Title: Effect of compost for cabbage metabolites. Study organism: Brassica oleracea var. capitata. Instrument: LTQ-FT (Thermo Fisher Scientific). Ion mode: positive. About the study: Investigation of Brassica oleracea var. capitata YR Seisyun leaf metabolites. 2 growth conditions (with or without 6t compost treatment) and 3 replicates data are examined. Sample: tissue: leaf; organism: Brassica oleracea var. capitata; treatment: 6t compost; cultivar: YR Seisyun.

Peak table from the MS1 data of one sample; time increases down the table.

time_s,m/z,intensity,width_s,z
3144,842.673,1.8e5,70,-
3148,380.032,2.2e5,12,-
3156,794.578,9.5e4,34,1
3158,607.291,1.4e6,27,1
3158,724.371,7.0e4,27,1
3160,380.032,2.1e5,14,-
3160,607.280,5.9e4,17,-
3161,607.268,1.4e5,25,1
3165,607.313,5.4e4,27,1
3168,377.041,1.2e5,10,-
3170,236.184,1.2e5,8,-
3180,377.041,1.2e5,10,-
3188,236.184,1.3e5,13,-
3188,1126.690,6.1e4,291,-
3189,377.041,1.2e5,14,-
3192,380.032,2.0e5,25,-
3197,1125.687,2.4e5,369,-
3199,379.038,1.0e5,50,-
3200,816.657,8.6e4,60,-
3200,1141.660,5.2e4,412,-
3202,1124.683,6.3e5,396,-
3202,1123.606,1.1e5,287,1
3202,726.329,6.2e4,22,-
3203,726.360,6.1e5,172,1
3207,236.184,1.3e5,24,-
3211,495.114,5.1e4,110,1
3213,377.041,1.3e5,31,-
3218,1123.680,9.6e5,413,-
3220,236.184,1.3e5,15,-
3224,235.180,6.0e5,16,-
3224,380.032,1.9e5,20,-
3224,379.038,9.7e4,79,-
3229,236.184,1.3e5,11,-
3233,380.032,2.1e5,39,-
3233,235.165,5.0e4,20,-
3242,378.035,6.5e5,51,-
3246,235.180,6.2e5,26,-
3256,377.041,1.2e5,9,-
3259,236.184,1.1e5,9,-
3261,766.547,1.2e5,30,1
3265,236.184,1.3e5,21,-
3270,235.180,5.6e5,9,-
3273,380.032,1.7e5,7,-
3280,380.032,1.8e5,8,-
3280,236.184,1.2e5,8,-
3292,378.035,6.4e5,10,-
3294,235.180,6.3e5,14,-
3297,842.673,7.8e4,29,-
3304,609.281,2.8e6,14,1
3304,376.038,1.8e6,10,1
3304,810.417,1.1e6,16,2
3304,235.180,9.0e5,13,1
3304,540.613,7.1e5,11,3
3304,380.032,5.0e5,5,1
3304,1101.700,4.4e5,14,1
3304,236.184,1.8e5,13,1
3304,304.641,1.0e5,16,-
3304,818.414,9.1e4,23,-
3304,625.276,8.2e4,16,-
3304,188.019,6.8e4,11,-
3304,1360.764,5.9e4,12,2
3306,308.000,3.0e5,6,1
3306,609.259,2.6e5,14,1
3306,810.399,1.6e5,23,2
3306,810.339,6.9e4,12,2
3307,810.374,1.6e5,25,2
3307,236.184,1.3e5,27,1
3307,641.271,5.0e4,16,-
3309,818.916,6.7e4,23,-
3310,311.995,1.8e5,9,1
3310,1114.556,5.2e4,14,2
3312,311.001,1.1e5,12,-
3319,308.001,9.2e5,29,1
3319,311.995,1.9e5,15,1
3319,311.001,1.1e5,12,1
3321,307.994,7.8e4,44,1
3327,609.271,3.6e5,9,1
3327,378.035,1.5e5,15,-
3327,309.005,1.1e5,9,-
3327,310.002,7.8e4,7,-
3327,304.642,7.6e4,9,-
3328,235.181,3.8e5,10,-
3328,376.038,1.4e5,22,-
3342,309.004,1.0e5,14,-
3342,378.035,9.4e4,17,-
3342,265.954,6.0e4,11,-
3345,235.180,2.2e5,6,1
3354,308.001,7.6e5,6,1
3354,311.995,2.0e5,15,-
3354,376.038,1.2e5,9,-
3354,540.612,6.6e4,11,3
3354,267.951,6.4e4,7,-
3354,265.954,6.3e4,39,-
3354,609.238,5.3e4,7,-
3360,609.269,8.9e4,21,-
3364,311.995,1.3e5,14,-
3364,309.004,7.1e4,21,-
3369,235.180,2.1e5,11,-
3377,311.995,1.9e5,18,-
3377,376.038,1.2e5,44,-
3377,378.035,1.1e5,20,-
3377,309.004,1.0e5,17,-
3377,311.001,9.9e4,27,-
3377,1101.670,9.7e4,14,1
3377,267.951,6.7e4,26,-
3377,304.642,5.8e4,15,-
3377,236.184,5.2e4,29,-
3381,540.947,5.1e4,26,-
3390,308.002,6.9e5,6,1
3390,609.270,1.3e5,9,-
3390,378.035,1.0e5,15,-
3390,311.001,1.0e5,20,-
3390,236.184,5.4e4,31,-
3392,376.040,7.6e4,6,-
3392,265.954,6.5e4,18,1
3403,267.951,6.3e4,14,-
3404,308.001,4.1e5,11,1
3404,376.039,7.1e4,5,-
3406,235.180,1.8e5,11,-
3415,311.001,5.9e4,6,-
